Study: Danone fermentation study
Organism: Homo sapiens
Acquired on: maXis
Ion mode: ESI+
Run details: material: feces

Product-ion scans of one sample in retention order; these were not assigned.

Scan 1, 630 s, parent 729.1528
- 727.4824:240
- 725.5046:66
- 707.4931:208
- 707.1602:356
- 706.8254:714
- 706.4914:995
- 706.1534:999
- 705.8090:67
- 705.4678:160
- 687.4436:81
- 686.4462:179
- 685.4391:357
- 226.9518:59
- 158.9667:59

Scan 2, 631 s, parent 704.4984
- 679.4636:255
- 505.3311:154
- 498.9022:240
- 447.2959:150
- 430.9142:999
- 389.2508:158
- 365.1425:322
- 362.9322:461
- 306.2093:174
- 305.8753:225
- 226.9527:908
- 215.1456:160
- 158.9664:327
- 81.0317:194

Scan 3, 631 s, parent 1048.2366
- 1048.2374:999
- 1046.7152:181
- 1046.2664:20
- 1045.7571:33
- 1045.2559:27
- 1044.6478:7
- 1044.2239:11
- 1024.7094:10
- 1023.6934:13
- 1019.2299:8
- 1018.1936:8
- 566.8983:8
- 362.9226:7
- 226.9536:32

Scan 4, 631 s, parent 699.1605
- 696.8149:286
- 696.4789:315
- 696.1404:356
- 679.4655:293
- 525.3568:282
- 447.2903:263
- 438.2891:258
- 430.9123:447
- 409.2766:300
- 389.2498:280
- 371.2428:230
- 247.8308:231
- 226.9531:999
- 158.9654:393

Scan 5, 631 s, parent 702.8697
- 699.4675:186
- 679.4703:151
- 563.3779:151
- 498.9024:148
- 496.3297:189
- 467.3127:208
- 447.3021:149
- 430.9152:719
- 409.7733:169
- 409.2697:228
- 362.9314:244
- 226.9531:999
- 186.1261:153
- 158.9657:155

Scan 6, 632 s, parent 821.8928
- 821.8930:999
- 820.2970:95
- 819.6849:121
- 819.6486:109
- 803.8900:281
- 803.5569:503
- 803.2302:636
- 802.8887:694
- 786.5307:119
- 706.8127:129
- 706.4944:150
- 685.4312:105
- 430.9133:91
- 226.9521:496

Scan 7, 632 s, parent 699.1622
- 696.8103:284
- 696.4754:415
- 696.1338:222
- 467.3122:297
- 447.2924:234
- 430.9136:682
- 409.2685:271
- 362.9271:230
- 267.1788:296
- 248.1667:281
- 247.8307:215
- 226.9519:999
- 215.1452:241
- 99.0807:285

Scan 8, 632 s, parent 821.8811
- 821.8873:663
- 819.7940:107
- 819.5762:146
- 803.8891:218
- 803.5695:311
- 803.3984:86
- 803.2242:999
- 802.8915:515
- 785.5220:103
- 707.3544:73
- 706.4861:93
- 240.9928:71
- 226.9512:382
- 158.9624:109

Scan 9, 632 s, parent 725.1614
- 725.1606:207
- 721.6370:33
- 707.4942:84
- 707.1603:186
- 706.8259:583
- 706.7387:32
- 706.4876:881
- 706.1547:999
- 705.8064:40
- 705.5066:48
- 686.4370:155
- 685.4388:405
- 619.4031:35
- 226.9560:68

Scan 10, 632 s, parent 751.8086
- 750.1859:566
- 749.9558:176
- 749.8420:632
- 749.5111:725
- 749.1636:148
- 748.4843:176
- 710.3890:169
- 707.1624:392
- 706.8203:835
- 706.4955:999
- 706.1465:671
- 437.2011:139
- 337.1019:141
- 226.9494:230

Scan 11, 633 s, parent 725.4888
- 725.4980:89
- 707.4841:70
- 707.1547:192
- 706.8246:566
- 706.4858:999
- 706.2299:39
- 706.1498:881
- 705.8055:49
- 705.4683:43
- 687.4427:32
- 686.4406:153
- 685.4346:296
- 337.1042:43
- 226.9486:38

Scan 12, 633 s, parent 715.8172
- 715.8202:999
- 712.9637:128
- 712.8039:148
- 712.4824:153
- 711.8032:233
- 647.5654:255
- 641.0916:114
- 623.1633:111
- 447.9020:238
- 430.9268:128
- 294.9269:139
- 269.1505:116
- 226.9470:394
- 172.9817:136

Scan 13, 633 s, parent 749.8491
- 749.8393:458
- 747.4966:214
- 725.5060:147
- 724.8363:98
- 710.3892:114
- 709.3788:137
- 707.1685:100
- 706.8157:470
- 706.4841:735
- 706.1528:999
- 447.9033:98
- 437.1909:129
- 226.9556:319
- 158.9591:163

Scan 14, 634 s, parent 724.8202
- 724.8252:175
- 723.1589:28
- 721.4789:32
- 707.1552:182
- 706.8187:497
- 706.6280:23
- 706.4835:934
- 706.1507:999
- 705.7964:36
- 705.4759:27
- 686.4409:105
- 685.4390:419
- 685.3730:26
- 226.9497:44

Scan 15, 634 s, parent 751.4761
- 749.8328:934
- 749.5057:784
- 748.8337:185
- 748.4999:333
- 736.4949:158
- 725.4888:163
- 725.1593:145
- 709.3870:218
- 707.1487:300
- 706.8184:729
- 706.4838:999
- 706.1589:471
- 226.9513:228
- 158.9625:163

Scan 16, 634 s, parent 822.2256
- 822.2212:999
- 820.5588:239
- 820.3903:133
- 820.2531:131
- 819.9124:156
- 804.2272:181
- 803.5708:194
- 803.5303:144
- 803.2202:908
- 802.8845:762
- 786.0206:160
- 706.4887:187
- 706.1641:187
- 226.9508:546

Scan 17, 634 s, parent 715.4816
- 715.4826:999
- 712.4659:169
- 712.4274:167
- 712.2296:109
- 712.1444:236
- 711.8199:206
- 696.4673:125
- 637.2566:95
- 379.7414:95
- 362.9288:104
- 325.2323:148
- 243.9510:160
- 226.9514:246
- 158.9623:104

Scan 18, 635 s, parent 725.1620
- 725.1536:195
- 723.5067:30
- 721.5048:40
- 707.4922:56
- 707.1586:289
- 706.8190:590
- 706.6917:29
- 706.4877:972
- 706.1517:999
- 705.8117:58
- 687.4398:27
- 686.4439:114
- 685.4335:265
- 226.9488:32

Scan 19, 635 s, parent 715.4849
- 715.4877:999
- 713.5023:153
- 712.5505:117
- 712.4716:92
- 707.4329:82
- 680.9820:82
- 466.3048:84
- 447.9041:96
- 438.2941:105
- 424.2674:82
- 313.1942:92
- 236.9933:107
- 226.9525:316
- 90.9769:109

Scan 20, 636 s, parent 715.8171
- 715.8135:999
- 714.1697:90
- 713.4851:93
- 712.9802:137
- 712.4800:196
- 680.4623:93
- 659.7606:66
- 605.8644:66
- 447.9030:91
- 403.2496:78
- 310.8929:74
- 247.1582:74
- 226.9545:152
- 87.0440:86

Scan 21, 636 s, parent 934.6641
- 932.1411:112
- 931.6177:223
- 931.1163:210
- 930.6119:178
- 901.6058:106
- 868.6666:191
- 867.6785:674
- 866.6752:999
- 706.1361:131
- 634.8656:86
- 228.9637:79
- 226.9558:208
- 161.0229:80
- 158.9629:115

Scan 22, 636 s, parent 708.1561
- 706.4878:999
- 706.1525:785

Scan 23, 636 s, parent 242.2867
- 242.2872:999
- 240.2323:35
- 240.1925:26
- 228.1968:40
- 185.2088:41
- 175.0346:68
- 175.0038:38
- 156.9457:38
- 142.1593:40
- 106.9525:36

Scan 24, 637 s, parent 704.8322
- 704.8349:305
- 679.4615:233
- 621.4240:153
- 603.4069:150
- 498.8957:156
- 467.3145:158
- 445.2772:185
- 430.9139:451
- 389.2552:282
- 365.1386:366
- 362.9248:214
- 305.8754:153
- 226.9524:999
- 158.9649:232

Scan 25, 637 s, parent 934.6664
- 932.1366:131
- 931.6270:399
- 931.1264:408
- 930.6075:145
- 901.5884:74
- 868.6816:179
- 867.6787:432
- 866.6735:999
- 706.4717:106
- 634.8765:101
- 430.9150:142
- 362.9252:122
- 226.9514:323
- 158.9688:92

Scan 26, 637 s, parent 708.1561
- 706.4884:999
- 706.1537:773

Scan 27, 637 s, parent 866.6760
- 866.6750:999
- 863.5692:91
- 854.6089:26
- 821.5695:32
- 706.8163:35
- 706.4720:29
- 610.2387:26
- 566.8908:78
- 498.9007:36
- 430.9161:104
- 362.9264:101
- 294.9444:27
- 226.9518:272
- 158.9658:58

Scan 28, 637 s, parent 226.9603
- 185.2116:22
- 158.9647:397
- 144.1044:30
- 140.9721:23
- 117.9778:30
- 111.1189:23
- 92.9861:31
- 91.9802:29
- 90.9771:999
- 83.0870:23

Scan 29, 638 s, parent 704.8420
- 679.4666:207
- 621.4146:278
- 563.3798:234
- 505.3352:171
- 498.8998:173
- 447.2944:204
- 430.9186:999
- 383.2653:179
- 380.2414:211
- 365.1386:403
- 362.9220:239
- 305.8743:168
- 226.9503:880
- 158.9636:363

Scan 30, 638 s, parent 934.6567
- 932.1391:179
- 931.6226:320
- 931.1279:443
- 930.6163:330
- 918.6244:92
- 908.1118:84
- 902.0811:146
- 868.6849:147
- 867.6648:310
- 866.6791:999
- 430.9229:86
- 362.9286:156
- 226.9500:342
- 158.9625:151

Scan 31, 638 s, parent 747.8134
- 745.5162:281
- 745.1801:213
- 744.5058:342
- 744.1708:208
- 726.1609:368
- 725.8342:227
- 725.4908:410
- 725.1614:317
- 724.8216:421
- 709.9332:208
- 706.8192:881
- 706.4891:999
- 706.1536:674
- 226.9524:511

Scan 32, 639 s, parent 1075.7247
- 1075.7394:999
- 1053.2200:70
- 1048.7374:58
- 1048.2438:188
- 1047.7388:373
- 974.8154:69
- 867.6735:90
- 771.8504:61
- 770.8624:58
- 430.9145:120
- 362.9290:239
- 294.9363:50
- 226.9524:357
- 158.9655:103

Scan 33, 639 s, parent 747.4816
- 747.4860:310
- 744.8325:331
- 744.5064:462
- 726.1662:520
- 725.8378:999
- 725.4907:823
- 725.1560:868
- 724.8210:730
- 709.3815:255
- 706.8187:327
- 706.4903:655
- 706.1498:651
- 226.9549:462
- 200.9545:255

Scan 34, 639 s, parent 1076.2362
- 1076.2289:999
- 1073.7487:88
- 1053.7275:77
- 1049.2227:53
- 1048.7350:151
- 1048.2321:235
- 1047.7385:253
- 838.8309:81
- 770.8477:109
- 702.8648:88
- 634.8809:57
- 430.9178:194
- 362.9259:92
- 226.9536:205

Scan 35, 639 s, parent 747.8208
- 745.5046:243
- 744.8351:364
- 744.5093:555
- 726.1646:375
- 725.8307:536
- 725.4937:999
- 725.1578:582
- 724.8196:878
- 709.3752:210
- 707.1619:284
- 706.8134:403
- 706.4767:624
- 706.1536:441
- 226.9499:500

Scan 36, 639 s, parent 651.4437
- 651.4436:168
- 649.4069:37
- 649.1054:24
- 648.7569:24
- 648.4366:51
- 648.0867:34
- 647.4374:32
- 447.9121:26
- 379.9065:34
- 338.1046:174
- 337.1050:999
- 337.0082:26
- 226.9523:32
- 158.9648:21

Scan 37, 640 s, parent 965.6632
- 965.6609:719
- 963.8888:102
- 963.7070:111
- 962.1533:108
- 961.6370:155
- 943.1546:129
- 498.8965:181
- 430.9106:228
- 420.8843:102
- 405.9614:108
- 362.9355:219
- 324.2072:117
- 226.9518:999
- 158.9647:172

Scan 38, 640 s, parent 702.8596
- 701.1508:156
- 699.4642:350
- 554.3789:174
- 498.9073:207
- 447.2895:166
- 430.9158:921
- 409.2705:261
- 389.2531:159
- 380.2455:195
- 365.1352:160
- 362.9279:254
- 226.9515:999
- 158.9645:356
- 117.0916:168

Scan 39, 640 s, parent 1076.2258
- 1076.2296:999
- 1073.2745:70
- 1048.7238:123
- 1048.2172:106
- 1047.7332:121
- 1046.7053:70
- 770.8487:68
- 634.8775:72
- 498.9011:102
- 430.9191:108
- 430.8842:82
- 362.9265:126
- 226.9520:390
- 87.0439:69

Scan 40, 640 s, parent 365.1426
- 363.2992:62
- 363.2456:209
- 350.2102:81
- 347.1967:73
- 227.9564:81
- 226.9531:999
- 184.8930:62
- 162.9963:110
- 159.9659:62
- 158.9953:57
- 158.9640:548
- 158.9417:68
- 91.9790:88
- 90.9769:706

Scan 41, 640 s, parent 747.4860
- 747.4943:188
- 744.8436:190
- 744.4952:315
- 744.1623:218
- 726.1711:207
- 725.8298:675
- 725.4969:804
- 725.1547:766
- 724.8242:999
- 707.1500:320
- 706.4898:402
- 706.1543:364
- 362.9302:186
- 226.9504:332

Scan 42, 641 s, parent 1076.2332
- 1076.2312:999
- 1073.7854:38
- 1053.2227:38
- 1052.6982:37
- 1049.2390:96
- 1048.7362:70
- 1048.2422:82
- 1047.7279:96
- 770.8497:78
- 498.9054:45
- 430.9139:151
- 362.9253:110
- 357.1932:37
- 226.9495:272

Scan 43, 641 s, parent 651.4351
- 651.4416:163
- 649.1139:50
- 648.4365:81
- 647.7684:59
- 628.4235:30
- 515.8844:30
- 447.9071:69
- 365.1308:27
- 362.9296:62
- 339.1085:34
- 338.1062:354
- 337.1073:999
- 227.9539:36
- 226.9490:170

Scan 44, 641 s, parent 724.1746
- 722.4993:150
- 721.5038:75
- 717.4547:75
- 707.1609:108
- 706.8187:362
- 706.4878:677
- 706.1510:999
- 687.4462:70
- 686.4438:239
- 685.4367:582
- 445.2784:66
- 233.1753:73
- 226.9503:128
- 87.0454:89

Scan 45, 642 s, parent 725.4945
- 725.4940:999
- 723.8414:48
- 723.4952:18
- 723.1561:17
- 722.5179:18
- 707.4861:30
- 707.1551:52
- 706.8217:190
- 706.4860:229
- 706.1533:268
- 687.4414:18
- 686.4426:63
- 685.4369:157
- 226.9472:23

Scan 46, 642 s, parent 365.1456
- 363.2458:101
- 343.8567:51
- 306.7706:47
- 296.9870:41
- 243.1033:77
- 243.0800:44
- 227.9518:66
- 226.9505:999
- 226.9136:77
- 184.8925:51
- 162.9926:45
- 159.9738:47
- 158.9652:647
- 90.9770:614

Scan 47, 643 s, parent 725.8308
- 725.8318:999
- 724.2465:24
- 724.1674:21
- 723.9914:20
- 723.8383:31
- 723.5039:22
- 723.1696:23
- 707.1537:47
- 706.8174:136
- 706.4829:200
- 706.1519:254
- 686.4355:59
- 685.4398:150
- 226.9502:23

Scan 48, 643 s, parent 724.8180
- 724.8196:999
- 723.1639:42
- 721.5072:30
- 707.1570:76
- 706.8188:131
- 706.5552:27
- 706.4819:196
- 706.1486:180
- 686.4427:66
- 685.4358:242
- 467.3065:23
- 226.9476:57
- 203.1289:22
- 197.1156:23

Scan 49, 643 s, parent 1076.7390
- 1076.7434:999
- 1073.3376:42
- 1053.2166:55
- 1052.7203:45
- 1048.7196:42
- 1048.2296:57
- 1047.7358:82
- 770.8599:88
- 702.8784:70
- 430.9164:87
- 362.9227:42
- 294.9361:42
- 226.9507:247
- 90.9771:40

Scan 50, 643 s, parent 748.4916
- 746.3932:83
- 745.4277:104
- 726.4948:324
- 726.1673:522
- 725.8261:844
- 725.4940:746
- 725.1521:999
- 724.8174:707
- 710.3868:130
- 709.3831:123
- 706.8320:98
- 706.1433:168
- 226.9531:439
- 158.9666:83

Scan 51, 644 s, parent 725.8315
- 725.8307:999
- 724.2400:21
- 724.1902:29
- 723.9985:14
- 723.8335:29
- 723.4633:15
- 709.4729:15
- 707.1589:39
- 706.8174:95
- 706.4842:153
- 706.1484:129
- 687.4393:14
- 686.4392:64
- 685.4327:123

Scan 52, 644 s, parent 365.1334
- 365.1349:999
- 363.2968:7
- 363.2429:12
- 350.1056:8
- 243.1007:5
- 228.9580:6
- 226.9505:187
- 162.9946:15
- 158.9632:139
- 158.9357:5
- 145.0309:7
- 129.9865:7
- 109.8960:10
- 90.9771:190

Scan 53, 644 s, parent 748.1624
- 726.8229:146
- 726.4919:355
- 726.1668:664
- 725.8322:750
- 725.4894:999
- 725.1512:427
- 724.8144:501
- 709.3825:148
- 706.8198:115
- 706.1360:85
- 362.9247:80
- 226.9493:233
- 200.9558:110
- 158.9642:229

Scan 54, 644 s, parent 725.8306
- 725.8297:999
- 724.1736:21
- 723.8359:16
- 723.4944:19
- 709.8166:13
- 707.1619:25
- 706.8212:69
- 706.4821:100
- 706.1462:71
- 687.4387:16
- 686.4455:38
- 685.4374:108
- 117.0915:10
- 87.0451:13

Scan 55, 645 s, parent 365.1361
- 365.1353:999
- 363.2429:8
- 326.9832:5
- 303.0122:5
- 298.9888:9
- 270.3395:6
- 243.0965:13
- 226.9509:159
- 161.0257:7
- 159.9668:8
- 158.9644:108
- 101.0705:7
- 91.9815:7
- 90.9770:133

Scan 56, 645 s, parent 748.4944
- 745.1652:113
- 744.8270:70
- 726.8380:99
- 726.4921:292
- 726.1708:547
- 725.8286:999
- 725.4962:865
- 725.3868:57
- 725.1497:415
- 724.8173:387
- 679.4514:74
- 437.1832:56
- 362.9257:88
- 226.9501:178

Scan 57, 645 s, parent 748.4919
- 745.4825:57
- 745.1823:58
- 726.8265:102
- 726.4977:234
- 726.1669:507
- 725.8279:999
- 725.5610:51
- 725.4935:884
- 725.1529:340
- 724.8187:299
- 709.3667:60
- 226.9517:123
- 158.9609:89
- 90.9816:72

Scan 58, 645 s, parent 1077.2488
- 1077.2491:999
- 1075.7244:390
- 1075.1588:37
- 1074.7657:27
- 1074.2622:41
- 1054.2260:34
- 1053.7084:27
- 1053.2197:46
- 1048.2157:25
- 1047.7369:28
- 566.9023:41
- 430.9070:52
- 362.9269:30
- 226.9507:203

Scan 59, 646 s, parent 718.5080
- 716.8121:390
- 716.4838:247
- 716.1492:999
- 715.8150:937
- 715.4822:760
- 715.3424:191
- 712.0573:175
- 684.9576:193
- 430.9120:215
- 362.9314:175
- 226.9500:462
- 215.1594:210
- 175.1370:303
- 158.9646:303

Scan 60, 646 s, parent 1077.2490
- 1077.2456:999
- 1075.7230:340
- 1074.8271:20
- 1074.7515:25
- 1074.2505:24
- 1074.2012:16
- 1073.7201:18
- 1052.7128:19
- 1048.2136:29
- 906.8199:17
- 430.9124:57
- 362.9247:55
- 226.9509:144
- 158.9637:16

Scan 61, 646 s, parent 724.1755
- 724.1810:219
- 706.4804:362
- 687.4455:107
- 686.4343:310
- 685.4325:999
- 661.4326:113
- 621.4249:129
- 438.2944:152
- 389.2477:118
- 313.1983:211
- 226.9482:257

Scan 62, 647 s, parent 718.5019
- 716.1516:352
- 715.8166:989
- 715.4777:999
- 563.3782:305
- 487.3373:272
- 447.8996:259
- 363.9106:322
- 325.2181:319
- 267.1803:402
- 247.8281:322
- 243.9361:292
- 226.9475:435
- 175.1327:252
- 158.9636:378

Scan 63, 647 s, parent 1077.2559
- 1077.2487:999
- 1075.7262:372
- 1074.7649:22
- 1073.7623:21
- 1054.2491:16
- 1047.7296:23
- 1037.5792:16
- 838.8577:16
- 702.8553:24
- 430.9092:49
- 362.9259:52
- 230.9914:16
- 226.9501:110
- 87.0471:19

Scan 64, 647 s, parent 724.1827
- 724.1866:376
- 721.4905:140
- 709.8105:217
- 706.4805:239
- 706.1484:229
- 686.4426:524
- 685.4360:999
- 685.3763:159
- 621.4179:142
- 525.3480:134
- 503.3224:145
- 447.2827:208
- 389.2534:140
- 226.9522:223

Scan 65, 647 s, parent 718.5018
- 716.1483:358
- 715.8221:612
- 715.4819:999
- 554.3687:230
- 467.3113:236
- 447.9001:381
- 430.9036:287
- 409.2791:301
- 380.2389:281
- 247.8278:287
- 243.9445:260
- 226.9518:370
- 117.0897:219
- 81.0314:189

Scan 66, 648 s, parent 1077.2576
- 1077.2496:999
- 1075.7228:163
- 1075.6223:18
- 1074.7488:23
- 1074.2878:34
- 1073.7504:17
- 1069.8357:16
- 1053.2227:17
- 1046.7179:19
- 804.8795:18
- 566.8781:18
- 430.9127:29
- 362.9278:33
- 226.9514:124

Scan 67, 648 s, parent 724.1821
- 724.1767:277
- 722.4777:129
- 721.5020:127
- 720.6404:156
- 706.4865:125
- 686.4363:193
- 685.4346:999
- 680.4687:133
- 505.3362:174
- 467.3142:130
- 447.2952:251
- 389.2534:139
- 331.2256:132
- 117.0910:187

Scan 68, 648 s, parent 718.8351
- 716.1544:286
- 715.8253:722
- 715.4774:638
- 583.8982:358
- 525.3466:240
- 496.3301:473
- 447.2924:349
- 438.2948:436
- 380.2473:320
- 267.1761:252
- 247.8331:333
- 226.9506:999
- 175.1334:240
- 90.9783:233

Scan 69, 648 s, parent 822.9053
- 822.9023:999
- 821.2359:73
- 821.0565:185
- 820.5751:137
- 820.4276:82
- 818.4672:77
- 803.5723:69
- 803.2258:99
- 802.8875:108
- 785.5200:121
- 430.9077:65
- 362.9188:98
- 226.9478:200
- 158.9597:68

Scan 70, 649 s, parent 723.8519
- 723.8558:432
- 721.5040:270
- 686.4395:364
- 685.4391:999
- 563.3843:161
- 467.3187:131
- 447.2975:201
- 438.2900:226
- 389.2497:169
- 305.8713:151
- 267.1776:230
- 117.0912:221

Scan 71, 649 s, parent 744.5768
- 742.4824:58
- 741.4935:56
- 726.8365:84
- 726.5063:325
- 726.1717:784
- 725.8359:971
- 725.4999:999
- 725.1447:66
- 724.8218:52
- 677.5856:83
- 676.5930:263
- 226.9521:122
- 150.1290:67
- 90.9783:58

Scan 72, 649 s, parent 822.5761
- 822.5733:999
- 820.9455:52
- 820.8871:51
- 816.4788:56
- 806.5666:53
- 803.5616:50
- 803.2227:61
- 802.8961:65
- 786.5269:55
- 786.0220:53
- 615.5762:61
- 226.9502:136
- 158.9647:63
- 132.9846:49

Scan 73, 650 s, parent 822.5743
- 822.5751:999
- 821.0493:38
- 820.5900:37
- 819.6040:57
- 803.5484:44
- 803.2286:60
- 802.8902:87
- 802.5433:37
- 797.8588:41
- 785.5212:37
- 725.5013:57
- 616.5861:36
- 362.9276:79
- 226.9523:122

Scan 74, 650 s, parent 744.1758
- 744.1697:179
- 726.8359:36
- 726.5030:147
- 726.2841:36
- 726.1728:573
- 725.8344:887
- 725.5018:999
- 725.4008:43
- 725.1503:54
- 724.8199:38
- 677.5877:93
- 676.5807:130
- 226.9520:84
- 150.1297:76

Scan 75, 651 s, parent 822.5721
- 822.5755:999
- 820.9155:41
- 820.5656:75
- 817.5466:36
- 806.2213:46
- 803.2193:95
- 802.9182:38
- 798.1589:44
- 726.1808:65
- 685.4207:36
- 615.5850:47
- 439.2288:41
- 430.9151:80
- 226.9520:191

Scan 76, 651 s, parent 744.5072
- 744.5071:281
- 727.1701:57
- 726.8452:84
- 726.5142:182
- 726.1736:887
- 726.0824:120
- 725.8364:999
- 725.4998:866
- 725.1608:51
- 724.8122:50
- 676.5883:85
- 226.9525:101
- 200.9566:50
- 150.1257:58

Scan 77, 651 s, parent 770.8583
- 769.1865:265
- 768.8557:195
- 744.8394:137
- 726.5051:196
- 726.1754:230
- 725.8455:289
- 725.5148:221
- 634.8698:110
- 566.8946:300
- 498.9099:259
- 430.9167:182
- 362.9275:235
- 226.9534:999
- 158.9645:201

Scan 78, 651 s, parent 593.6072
- 593.6054:392
- 590.7355:135
- 590.4327:82
- 430.9157:80
- 328.3460:109
- 327.3380:75
- 318.9467:77
- 312.3232:124
- 311.3141:164
- 310.3130:999
- 309.3282:148
- 226.9514:126
- 216.9248:86
- 158.9642:118

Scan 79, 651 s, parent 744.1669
- 744.1646:339
- 742.5080:37
- 726.8412:87
- 726.5051:140
- 726.1675:595
- 725.8369:999
- 725.7460:37
- 725.6499:37
- 725.5034:956
- 725.1641:67
- 676.5898:68
- 430.9103:65
- 226.9527:86
- 150.1283:48

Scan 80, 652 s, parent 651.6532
- 649.6400:25
- 649.4612:59
- 649.4351:61
- 649.1189:29
- 648.4379:118
- 647.9405:30
- 447.9041:85
- 338.1112:129
- 337.1042:999
- 243.9340:26
- 226.9516:94
- 184.8902:32
- 158.9644:47
- 90.9758:34

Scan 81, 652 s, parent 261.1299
- 261.1309:999
- 259.1474:14
- 259.1291:14
- 243.1357:11
- 220.1422:8
- 213.1158:11
- 177.1360:19
- 164.0702:9
- 160.0901:14
- 123.1108:13
- 122.9870:11
- 90.9783:18

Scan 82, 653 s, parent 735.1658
- 735.1641:407
- 733.5587:165
- 733.5062:220
- 732.5782:96
- 731.8199:152
- 731.4914:130
- 731.1662:142
- 545.3708:87
- 438.3013:87
- 430.9133:537
- 362.9310:148
- 255.9792:113
- 226.9515:999
- 158.9633:105

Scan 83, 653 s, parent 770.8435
- 769.1851:364
- 768.8613:121
- 745.1629:126
- 744.4976:105
- 726.1667:372
- 725.8306:188
- 725.4996:367
- 566.8842:103
- 498.9021:286
- 430.9148:226
- 362.9290:327
- 294.9398:179
- 226.9522:999
- 158.9635:275

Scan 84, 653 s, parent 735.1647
- 735.1652:999
- 733.5624:113
- 733.4875:206
- 731.4827:198
- 731.1625:87
- 689.4330:108
- 671.6232:89
- 566.8922:102
- 430.9168:753
- 362.9303:247
- 313.2008:102
- 267.8452:87
- 226.9538:998
- 158.9641:245

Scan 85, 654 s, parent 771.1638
- 769.5212:250
- 769.1918:171
- 768.8475:184
- 744.8411:128
- 726.1697:243
- 725.8373:438
- 725.4952:261
- 634.8773:121
- 566.8920:144
- 498.9032:167
- 430.9141:282
- 362.9273:320
- 226.9513:999
- 158.9638:160

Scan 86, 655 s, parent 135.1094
- 123.9609:288
- 121.0877:999
- 119.0361:348
- 118.0654:220

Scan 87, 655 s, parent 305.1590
- 305.1550:999
- 303.1707:31
- 303.1399:46
- 237.0005:37
- 212.2322:42
- 211.9301:34
- 211.1212:25
- 190.0195:49
- 151.0807:23
- 113.0431:26

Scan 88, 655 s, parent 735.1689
- 735.1666:999
- 733.4903:148
- 731.4915:128
- 731.1695:101
- 689.4513:141
- 566.8828:135
- 498.9030:102
- 430.9135:227
- 430.8789:115
- 362.9405:139
- 362.9233:132
- 226.9504:856
- 158.9630:152
- 101.0935:102

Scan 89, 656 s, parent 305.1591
- 305.1557:999
- 303.1400:33
- 243.0965:21
- 212.2332:51
- 170.9645:24
- 91.0535:50

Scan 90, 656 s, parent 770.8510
- 768.8468:157
- 744.8342:326
- 744.5029:124
- 744.1745:148
- 726.5012:153
- 726.1738:247
- 725.8292:350
- 725.4933:221
- 566.8914:236
- 498.9067:259
- 430.9136:280
- 362.9290:237
- 226.9523:999
- 158.9631:379

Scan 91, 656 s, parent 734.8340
- 734.8348:882
- 731.4936:227
- 731.1568:290
- 693.0967:95
- 689.4501:139
- 438.8046:93
- 430.9124:451
- 390.3117:98
- 366.1387:105
- 362.9229:351
- 226.9513:999
- 197.1241:90
- 158.9644:582
- 90.9767:229
